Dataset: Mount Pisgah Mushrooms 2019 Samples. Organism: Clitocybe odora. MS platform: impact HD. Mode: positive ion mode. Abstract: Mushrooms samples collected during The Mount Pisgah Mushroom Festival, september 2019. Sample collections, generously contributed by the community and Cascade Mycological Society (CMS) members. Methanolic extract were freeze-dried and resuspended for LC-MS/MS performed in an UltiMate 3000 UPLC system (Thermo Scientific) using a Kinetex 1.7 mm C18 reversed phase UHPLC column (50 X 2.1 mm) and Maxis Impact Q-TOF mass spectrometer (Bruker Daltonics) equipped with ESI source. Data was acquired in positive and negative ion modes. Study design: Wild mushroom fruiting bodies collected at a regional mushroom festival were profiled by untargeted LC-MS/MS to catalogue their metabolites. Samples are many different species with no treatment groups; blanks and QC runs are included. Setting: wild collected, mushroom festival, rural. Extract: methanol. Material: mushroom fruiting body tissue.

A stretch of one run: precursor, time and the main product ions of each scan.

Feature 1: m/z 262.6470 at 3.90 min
ProductMz | 249.204 | 231.193 | 231.083 | 230.079 | 187.089 | 186.086 | 172.005 | 171.001 | 152.989 | 147.092 | 139.088 | 137.072 | 133.077 | 127.007 | 124.992 | 119.059 | 109.074 | 105.042 | 95.056 | 93.040 | 91.025 | 81.039
Relative | 12 | 8 | 5 | 33 | 5 | 42 | 6 | 45 | 11 | 5 | 7 | 5 | 10 | 100 | 6 | 9 | 6 | 10 | 5 | 7 | 6 | 5

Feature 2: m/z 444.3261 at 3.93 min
ProductMz | 444.325 | 427.320 | 426.314 | 408.302 | 400.286 | 398.320 | 381.311 | 380.307 | 362.296 | 337.239 | 319.226 | 312.243 | 311.236 | 295.215 | 277.201 | 268.176 | 250.166 | 212.111 | 194.097 | 132.078 | 119.059 | 86.067
Relative | 23 | 13 | 46 | 8 | 10 | 9 | 31 | 100 | 11 | 11 | 8 | 6 | 14 | 9 | 11 | 21 | 15 | 10 | 10 | 9 | 8 | 11

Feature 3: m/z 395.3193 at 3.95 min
ProductMz | 395.319 | 378.311 | 377.308 | 359.297 | 279.194 | 152.107 | 151.100
Relative | 68 | 25 | 100 | 6 | 16 | 5 | 16

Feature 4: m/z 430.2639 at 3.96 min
ProductMz | 430.266 | 428.272 | 427.336 | 427.293 | 427.262 | 412.296 | 387.276 | 386.271 | 369.265 | 369.186 | 368.263 | 351.179 | 350.253 | 311.231 | 304.216 | 293.199 | 292.215 | 257.087 | 256.084 | 244.172 | 150.103 | 136.039
Relative | 15 | 9 | 12 | 7 | 11 | 7 | 23 | 100 | 7 | 10 | 13 | 7 | 7 | 7 | 11 | 10 | 10 | 10 | 6 | 7 | 7 | 8

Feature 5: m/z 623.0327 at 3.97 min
ProductMz | 623.032 | 559.024 | 558.015 | 541.007 | 540.003 | 478.984 | 477.986 | 475.991 | 457.978 | 455.982 | 415.967 | 413.970 | 393.965 | 353.220 | 351.951 | 331.942 | 289.930
Relative | 100 | 4 | 26 | 10 | 77 | 4 | 28 | 15 | 6 | 15 | 13 | 9 | 19 | 7 | 6 | 6 | 5

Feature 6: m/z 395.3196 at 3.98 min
ProductMz | 395.319 | 378.312 | 377.308 | 359.298 | 279.194 | 152.106 | 151.100
Relative | 53 | 26 | 100 | 10 | 16 | 5 | 18

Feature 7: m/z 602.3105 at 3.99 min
ProductMz | 602.316 | 527.276 | 457.251 | 456.255 | 455.253 | 409.247 | 370.232 | 353.218 | 352.222 | 344.131 | 326.206 | 309.176 | 295.213 | 293.198 | 277.202 | 242.107 | 231.027 | 162.001
Relative | 6 | 12 | 6 | 29 | 100 | 6 | 6 | 11 | 15 | 10 | 8 | 9 | 7 | 6 | 11 | 8 | 6 | 5

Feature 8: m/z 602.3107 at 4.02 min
ProductMz | 456.255 | 455.253 | 294.202 | 293.198 | 275.187 | 177.107 | 151.089
Relative | 7 | 24 | 19 | 100 | 8 | 6 | 37

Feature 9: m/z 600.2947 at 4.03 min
ProductMz | 455.254 | 294.202 | 293.199 | 275.187 | 177.107 | 151.088
Relative | 12 | 21 | 100 | 8 | 6 | 40

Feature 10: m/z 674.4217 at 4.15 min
ProductMz | 674.422 | 631.434 | 630.430 | 612.422 | 335.209 | 230.079 | 229.072 | 187.075 | 186.084 | 185.078
Relative | 24 | 11 | 28 | 5 | 5 | 28 | 11 | 4 | 19 | 100

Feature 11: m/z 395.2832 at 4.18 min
ProductMz | 395.286 | 393.304 | 378.311 | 377.308 | 376.295 | 375.293 | 361.277 | 359.297 | 265.177 | 151.100
Relative | 9 | 53 | 24 | 100 | 5 | 19 | 5 | 7 | 8 | 9

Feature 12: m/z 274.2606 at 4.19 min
ProductMz | 274.260 | 257.252 | 256.249 | 230.231 | 212.221 | 106.058 | 102.063 | 88.046 | 70.033
Relative | 100 | 4 | 20 | 4 | 1 | 9 | 3 | 9 | 3

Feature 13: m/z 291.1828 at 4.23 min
ProductMz | 272.244 | 243.235 | 242.232 | 151.089 | 118.060 | 88.046
Relative | 4 | 19 | 100 | 8 | 6 | 16

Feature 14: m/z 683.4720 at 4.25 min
ProductMz | 354.224 | 353.220 | 336.212 | 335.209
Relative | 22 | 100 | 4 | 21

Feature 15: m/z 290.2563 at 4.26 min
ProductMz | 290.256 | 274.203 | 243.236 | 242.232 | 151.088 | 135.055 | 118.059 | 105.042 | 95.020 | 93.040 | 88.046
Relative | 32 | 7 | 15 | 100 | 35 | 7 | 6 | 4 | 8 | 5 | 16

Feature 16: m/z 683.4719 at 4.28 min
ProductMz | 354.224 | 353.221 | 336.213 | 335.209
Relative | 22 | 100 | 5 | 23

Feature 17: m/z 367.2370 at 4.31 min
ProductMz | 367.237 | 365.306 | 365.222 | 365.183 | 364.295 | 351.175 | 347.296 | 335.262 | 334.164 | 319.231 | 317.212 | 301.230 | 300.220 | 291.240 | 274.200 | 224.149 | 208.111 | 189.080 | 165.106 | 151.089 | 105.043 | 95.058
Relative | 100 | 14 | 4 | 2 | 2 | 9 | 2 | 2 | 1 | 1 | 4 | 2 | 3 | 2 | 2 | 1 | 2 | 1 | 1 | 3 | 1 | 1

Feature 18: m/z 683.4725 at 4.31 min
ProductMz | 622.027 | 383.233 | 369.188 | 368.244 | 367.236 | 354.225 | 353.221 | 351.206 | 336.211 | 335.210 | 321.154
Relative | 5 | 10 | 4 | 4 | 16 | 20 | 100 | 8 | 13 | 30 | 4

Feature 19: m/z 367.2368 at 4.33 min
ProductMz | 367.237 | 365.312 | 365.224 | 365.101 | 351.176 | 331.225 | 319.237 | 319.167 | 317.205 | 304.215 | 301.224 | 235.094 | 224.146 | 151.090 | 146.042 | 137.035 | 109.038 | 107.057 | 105.042 | 95.057 | 93.040 | 81.039
Relative | 100 | 25 | 16 | 5 | 6 | 5 | 5 | 6 | 6 | 5 | 4 | 5 | 5 | 5 | 4 | 4 | 5 | 5 | 9 | 7 | 5 | 4

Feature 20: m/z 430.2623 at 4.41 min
ProductMz | 430.262 | 428.241 | 415.267 | 409.282 | 398.226 | 398.178 | 397.278 | 397.217 | 389.216 | 387.232 | 369.224 | 226.124 | 171.094 | 160.093 | 159.095 | 155.064 | 137.021 | 127.007 | 105.042 | 95.056 | 93.041
Relative | 100 | 2 | 10 | 2 | 2 | 2 | 2 | 2 | 2 | 2 | 5 | 2 | 3 | 2 | 4 | 3 | 44 | 2 | 3 | 3 | 2

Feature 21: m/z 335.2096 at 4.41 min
ProductMz | 335.209 | 333.193 | 320.248 | 319.232 | 292.250 | 246.114 | 208.151 | 185.077 | 177.108 | 163.051 | 147.095 | 145.077 | 135.092 | 135.057 | 133.077 | 131.061 | 121.076 | 107.058 | 105.042 | 95.055 | 93.041 | 83.055
Relative | 48 | 100 | 25 | 7 | 7 | 8 | 24 | 5 | 4 | 7 | 6 | 5 | 5 | 13 | 5 | 6 | 7 | 7 | 9 | 6 | 5 | 5

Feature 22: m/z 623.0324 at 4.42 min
ProductMz | 623.033 | 620.453 | 558.016 | 541.008 | 540.005 | 477.984 | 475.989 | 457.978 | 455.983 | 415.965 | 413.970 | 393.963 | 353.947 | 351.949 | 331.945 | 289.931 | 269.927 | 125.967
Relative | 100 | 6 | 23 | 10 | 77 | 28 | 14 | 5 | 13 | 10 | 10 | 15 | 4 | 4 | 6 | 6 | 4 | 4

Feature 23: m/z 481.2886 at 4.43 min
ProductMz | 481.288 | 479.376 | 479.271 | 463.228 | 445.222
Relative | 100 | 1 | 1 | 1 | 1

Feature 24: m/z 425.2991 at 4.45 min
ProductMz | 425.297 | 423.354 | 423.195 | 408.264 | 407.288 | 405.275 | 391.291 | 361.280 | 357.190 | 351.179 | 261.141 | 247.132 | 225.112 | 207.095 | 187.091 | 185.079 | 175.090 | 163.124 | 151.091 | 105.042 | 86.066 | 81.039
Relative | 19 | 100 | 12 | 10 | 9 | 10 | 10 | 8 | 9 | 8 | 9 | 9 | 23 | 8 | 9 | 10 | 8 | 10 | 8 | 8 | 12 | 11

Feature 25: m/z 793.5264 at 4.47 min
ProductMz | 484.307 | 483.303 | 482.290 | 481.287 | 480.259 | 479.275 | 357.195 | 337.228 | 336.213 | 335.210
Relative | 23 | 100 | 12 | 37 | 8 | 17 | 4 | 6 | 20 | 88

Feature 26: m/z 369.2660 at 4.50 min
ProductMz | 367.237 | 352.276 | 337.236 | 320.232 | 319.227 | 291.226 | 277.216 | 276.219 | 248.222 | 223.164 | 221.148 | 207.132 | 207.093 | 195.094 | 179.098 | 165.081 | 164.086 | 111.028 | 109.073
Relative | 100 | 9 | 11 | 6 | 46 | 12 | 6 | 26 | 15 | 4 | 9 | 4 | 4 | 15 | 6 | 8 | 12 | 6 | 4

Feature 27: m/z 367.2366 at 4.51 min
ProductMz | 367.236 | 365.272 | 365.220 | 348.262 | 347.260 | 338.241 | 337.238 | 329.251 | 319.227 | 301.216 | 291.231 | 277.214 | 276.218 | 275.198 | 273.182 | 251.161 | 248.220 | 223.163 | 221.148 | 219.168 | 211.163 | 111.028
Relative | 37 | 8 | 19 | 19 | 77 | 10 | 100 | 14 | 63 | 26 | 39 | 12 | 34 | 14 | 11 | 9 | 10 | 27 | 30 | 13 | 11 | 21

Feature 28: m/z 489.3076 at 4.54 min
ProductMz | 489.307 | 471.296 | 393.206 | 392.198 | 391.194 | 375.236 | 345.184 | 333.188 | 320.174 | 319.170 | 318.162 | 317.155 | 305.151 | 304.145 | 291.139 | 280.142 | 279.136 | 267.136 | 135.055 | 119.059
Relative | 100 | 1 | 1 | 3 | 9 | 1 | 1 | 1 | 3 | 11 | 1 | 1 | 2 | 5 | 1 | 1 | 3 | 1 | 2 | 3

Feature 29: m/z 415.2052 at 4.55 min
ProductMz | 135.056 | 120.063 | 119.059 | 107.058 | 91.025
Relative | 16 | 11 | 100 | 9 | 4

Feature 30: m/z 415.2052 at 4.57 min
ProductMz | 413.309 | 135.056 | 120.063 | 119.059 | 107.058 | 91.024
Relative | 18 | 16 | 10 | 100 | 8 | 4

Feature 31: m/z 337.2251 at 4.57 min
ProductMz | 337.224 | 335.209 | 319.223 | 294.231
Relative | 27 | 100 | 5 | 5

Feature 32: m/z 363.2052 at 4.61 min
ProductMz | 363.205 | 347.268 | 346.264 | 328.252 | 295.213 | 235.173 | 234.170 | 141.105
Relative | 38 | 25 | 100 | 7 | 4 | 4 | 25 | 5

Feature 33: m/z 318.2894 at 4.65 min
ProductMz | 318.288 | 301.283 | 300.278 | 283.269 | 282.265 | 271.269 | 270.265 | 265.240 | 264.255 | 256.249 | 254.270 | 252.253 | 121.074 | 109.073 | 107.058 | 95.056 | 93.041 | 86.029 | 83.054 | 81.039 | 79.025 | 60.010
Relative | 17 | 7 | 35 | 13 | 100 | 6 | 34 | 9 | 26 | 7 | 23 | 23 | 6 | 5 | 5 | 15 | 5 | 5 | 6 | 10 | 4 | 6

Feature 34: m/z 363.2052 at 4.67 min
ProductMz | 363.205 | 361.228 | 345.192 | 333.188 | 332.180 | 331.178 | 314.169 | 313.167 | 303.186 | 295.214 | 285.090 | 277.202 | 263.112 | 174.100 | 173.097 | 156.090 | 155.084 | 110.075 | 109.073 | 105.044 | 95.055 | 93.041
Relative | 100 | 2 | 3 | 1 | 4 | 20 | 3 | 13 | 1 | 1 | 1 | 2 | 1 | 1 | 5 | 1 | 8 | 1 | 6 | 2 | 1 | 1

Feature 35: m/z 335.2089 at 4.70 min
ProductMz | 335.208 | 333.193 | 319.219 | 287.198 | 281.159 | 207.120 | 179.093 | 177.106 | 165.068 | 151.053 | 150.039 | 149.110 | 149.035 | 137.036 | 135.092 | 135.058 | 125.034 | 123.090 | 123.055 | 107.058 | 105.041 | 81.039
Relative | 100 | 83 | 23 | 10 | 9 | 8 | 10 | 9 | 8 | 11 | 10 | 6 | 13 | 62 | 9 | 12 | 8 | 6 | 10 | 20 | 7 | 7

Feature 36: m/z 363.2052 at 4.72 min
ProductMz | 363.205 | 333.184 | 332.178 | 331.178 | 314.170 | 313.165 | 231.083 | 133.078 | 93.039
Relative | 100 | 1 | 4 | 21 | 1 | 9 | 1 | 1 | 1

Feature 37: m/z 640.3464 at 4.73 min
ProductMz | 604.325 | 586.314 | 557.306 | 556.301 | 539.293 | 538.291 | 338.267 | 337.263 | 294.061 | 220.020 | 206.084 | 204.069 | 189.075 | 188.072 | 170.059 | 152.048 | 140.047 | 122.034
Relative | 4 | 5 | 11 | 40 | 6 | 18 | 25 | 100 | 8 | 9 | 9 | 9 | 4 | 34 | 5 | 11 | 11 | 10

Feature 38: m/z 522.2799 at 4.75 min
ProductMz | 350.260 | 338.267 | 337.264 | 263.223 | 173.000 | 154.988 | 109.074 | 106.022 | 98.956 | 95.057 | 88.010
Relative | 14 | 25 | 100 | 11 | 16 | 15 | 4 | 7 | 10 | 7 | 10

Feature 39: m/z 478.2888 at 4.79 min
ProductMz | 405.153 | 393.306 | 338.267 | 337.263 | 293.202 | 263.221 | 194.985 | 186.086 | 185.076 | 184.053 | 181.114 | 161.111 | 133.077 | 121.076 | 109.073 | 107.058 | 105.041 | 104.080 | 95.057 | 93.041 | 86.067 | 81.040
Relative | 4 | 6 | 22 | 100 | 6 | 6 | 5 | 5 | 5 | 32 | 4 | 6 | 5 | 5 | 6 | 8 | 8 | 8 | 14 | 5 | 5 | 9

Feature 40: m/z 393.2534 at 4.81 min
ProductMz | 393.253 | 391.324 | 391.238 | 378.292 | 376.266 | 373.219 | 359.207 | 354.289 | 341.195 | 337.189 | 336.277 | 331.174 | 308.212 | 304.221 | 303.221 | 291.186 | 249.147 | 236.184 | 179.122 | 156.054 | 123.053 | 81.040
Relative | 100 | 14 | 13 | 6 | 3 | 4 | 6 | 11 | 15 | 3 | 3 | 5 | 4 | 3 | 13 | 3 | 4 | 6 | 7 | 4 | 4 | 3

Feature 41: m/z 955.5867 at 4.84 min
ProductMz | 543.324 | 542.320 | 521.340 | 520.338 | 483.246 | 479.289 | 478.288 | 461.283 | 460.277 | 417.234 | 339.270 | 338.268 | 337.264 | 306.269 | 216.046 | 184.053 | 104.079
Relative | 15 | 58 | 12 | 30 | 15 | 27 | 91 | 8 | 25 | 6 | 5 | 24 | 100 | 7 | 7 | 11 | 14

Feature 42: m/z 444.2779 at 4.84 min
ProductMz | 444.278 | 442.322 | 441.302 | 343.213 | 328.249 | 325.200 | 316.256 | 293.200 | 277.201 | 269.185 | 268.178 | 243.126 | 184.054 | 151.086 | 137.022 | 135.092 | 133.080 | 132.078 | 121.076 | 107.059 | 95.057 | 81.040
Relative | 100 | 3 | 5 | 4 | 3 | 4 | 3 | 5 | 3 | 3 | 4 | 3 | 4 | 3 | 7 | 3 | 3 | 4 | 3 | 3 | 4 | 4

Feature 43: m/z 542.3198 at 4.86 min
ProductMz | 542.319 | 485.251 | 484.248 | 483.244 | 337.264 | 146.959 | 104.079 | 86.067
Relative | 15 | 4 | 27 | 100 | 12 | 19 | 32 | 4

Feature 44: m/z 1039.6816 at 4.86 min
ProductMz | 1039.680 | 542.318 | 522.345 | 521.340 | 520.337 | 502.327 | 184.054 | 104.079
Relative | 11 | 5 | 6 | 29 | 100 | 6 | 23 | 14

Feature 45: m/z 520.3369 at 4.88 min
ProductMz | 520.336 | 185.057 | 184.053 | 124.974 | 104.079 | 86.066
Relative | 13 | 6 | 100 | 6 | 26 | 5

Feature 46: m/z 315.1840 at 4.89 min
ProductMz | 315.184 | 269.175 | 227.126 | 213.110 | 209.115 | 199.093 | 188.095 | 187.092 | 171.059 | 157.042 | 147.057 | 145.042 | 137.036 | 131.061
Relative | 11 | 4 | 8 | 17 | 6 | 16 | 13 | 100 | 15 | 9 | 8 | 8 | 13 | 6

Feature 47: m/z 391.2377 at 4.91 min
ProductMz | 391.238 | 389.302 | 389.258 | 376.237 | 373.277 | 371.262 | 350.262 | 350.225 | 335.178 | 318.214 | 265.143 | 252.142 | 248.147 | 247.131 | 222.127 | 209.119 | 208.152 | 208.116 | 176.123 | 152.048 | 105.041 | 83.055
Relative | 100 | 3 | 3 | 4 | 9 | 4 | 10 | 5 | 3 | 3 | 5 | 5 | 5 | 8 | 4 | 3 | 4 | 7 | 4 | 4 | 4 | 3

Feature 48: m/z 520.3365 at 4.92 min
ProductMz | 520.338 | 337.263 | 267.135 | 185.057 | 184.053 | 124.974 | 104.079
Relative | 14 | 5 | 14 | 6 | 100 | 5 | 17

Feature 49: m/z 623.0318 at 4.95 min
ProductMz | 623.032 | 558.014 | 541.003 | 540.004 | 477.984 | 475.989 | 457.980 | 455.984 | 415.966 | 413.971 | 393.964 | 351.951 | 331.943 | 331.176 | 309.941 | 289.931
Relative | 100 | 21 | 8 | 83 | 31 | 14 | 5 | 14 | 11 | 11 | 14 | 5 | 10 | 7 | 4 | 4

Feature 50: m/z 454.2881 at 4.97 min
ProductMz | 454.285 | 397.304 | 353.190 | 338.268 | 337.265 | 335.179 | 314.267 | 313.262 | 283.270 | 282.267 | 194.984 | 154.988 | 137.107 | 115.049 | 98.956 | 95.057
Relative | 13 | 4 | 9 | 4 | 13 | 22 | 30 | 100 | 5 | 12 | 4 | 4 | 4 | 10 | 4 | 5

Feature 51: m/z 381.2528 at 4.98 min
ProductMz | 381.253 | 379.317 | 379.235 | 361.271 | 353.192 | 349.225 | 336.184 | 335.179 | 319.226 | 318.176 | 317.170 | 276.218 | 243.161 | 242.074 | 195.090 | 152.050 | 135.093 | 123.024 | 118.062 | 109.073 | 105.009 | 76.044
Relative | 100 | 1 | 3 | 1 | 3 | 1 | 3 | 16 | 5 | 1 | 6 | 2 | 2 | 1 | 1 | 1 | 1 | 2 | 1 | 1 | 3 | 1

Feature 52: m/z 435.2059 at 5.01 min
ProductMz | 338.267 | 337.263 | 263.222 | 245.210 | 173.001 | 161.110 | 154.988 | 147.094 | 133.077 | 123.091 | 121.075 | 119.059 | 109.074 | 98.956 | 95.057 | 81.039
Relative | 23 | 100 | 13 | 7 | 7 | 5 | 15 | 5 | 6 | 6 | 5 | 4 | 11 | 21 | 13 | 7

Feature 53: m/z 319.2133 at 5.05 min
ProductMz | 319.216 | 317.168 | 303.222 | 301.201 | 265.165 | 180.128 | 179.123 | 177.108 | 161.074 | 149.073 | 148.052 | 137.072 | 135.056 | 128.959 | 123.055 | 109.038 | 105.044 | 95.055
Relative | 22 | 8 | 4 | 7 | 28 | 7 | 100 | 5 | 5 | 7 | 4 | 10 | 22 | 5 | 47 | 12 | 5 | 4

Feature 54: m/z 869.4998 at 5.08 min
ProductMz | 531.254 | 418.237 | 417.233 | 338.267 | 337.264 | 264.226 | 263.223 | 246.215 | 245.211 | 173.000 | 154.988 | 98.955
Relative | 6 | 4 | 16 | 24 | 100 | 12 | 61 | 4 | 19 | 14 | 47 | 6

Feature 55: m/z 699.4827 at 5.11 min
ProductMz | 622.030 | 599.502 | 378.224 | 377.221 | 362.231 | 361.226 | 349.224 | 344.219 | 343.215 | 321.234
Relative | 4 | 6 | 5 | 46 | 13 | 58 | 7 | 27 | 100 | 5

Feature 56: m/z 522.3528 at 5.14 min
ProductMz | 522.351 | 520.349 | 504.337 | 433.287 | 317.201 | 185.054 | 184.053 | 124.975 | 104.079 | 86.064
Relative | 15 | 6 | 4 | 12 | 5 | 6 | 100 | 5 | 25 | 5

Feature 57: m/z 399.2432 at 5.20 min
ProductMz | 299.149 | 243.084 | 200.057 | 199.054 | 142.987 | 124.974 | 101.068 | 98.956 | 83.055
Relative | 19 | 5 | 6 | 100 | 31 | 20 | 22 | 47 | 8

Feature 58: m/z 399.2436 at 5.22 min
ProductMz | 299.150 | 243.085 | 200.058 | 199.054 | 142.986 | 124.974 | 101.068 | 98.956 | 83.054
Relative | 24 | 6 | 7 | 100 | 43 | 28 | 39 | 67 | 11

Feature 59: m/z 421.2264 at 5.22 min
ProductMz | 421.226 | 322.137 | 321.133 | 221.038 | 203.026 | 164.971 | 146.958 | 141.065
Relative | 100 | 8 | 69 | 34 | 12 | 3 | 50 | 3

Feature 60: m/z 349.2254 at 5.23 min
ProductMz | 349.224 | 319.213 | 269.189 | 209.099 | 192.116 | 189.104 | 134.965 | 123.093 | 107.056
Relative | 100 | 2 | 2 | 2 | 1 | 2 | 2 | 3 | 2

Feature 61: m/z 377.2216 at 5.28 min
ProductMz | 377.222 | 375.241 | 371.211 | 369.189 | 338.296 | 337.192 | 324.240 | 319.213 | 317.202 | 313.167 | 298.206 | 250.151 | 249.148 | 161.071 | 157.081 | 143.064 | 136.095 | 109.070 | 107.058 | 95.058 | 85.070 | 83.054
Relative | 100 | 5 | 4 | 5 | 7 | 5 | 5 | 9 | 8 | 5 | 4 | 4 | 4 | 4 | 10 | 4 | 7 | 4 | 7 | 10 | 5 | 4

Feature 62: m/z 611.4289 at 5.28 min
ProductMz | 609.421 | 609.362 | 608.404 | 511.386 | 349.224 | 320.250 | 320.215 | 319.214 | 318.202 | 317.197 | 279.217 | 277.202 | 151.086
Relative | 4 | 4 | 5 | 4 | 7 | 6 | 12 | 94 | 17 | 100 | 10 | 5 | 4

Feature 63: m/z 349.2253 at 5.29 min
ProductMz | 349.226 | 347.259 | 329.247 | 319.217 | 295.180 | 277.170 | 263.154 | 219.166 | 177.107 | 165.069 | 163.098 | 157.079 | 149.108 | 139.052 | 135.057 | 133.078 | 123.058 | 119.061 | 109.075 | 107.058 | 97.071 | 95.057
Relative | 100 | 20 | 8 | 35 | 5 | 10 | 7 | 5 | 13 | 18 | 5 | 5 | 10 | 9 | 15 | 5 | 8 | 6 | 5 | 9 | 5 | 9
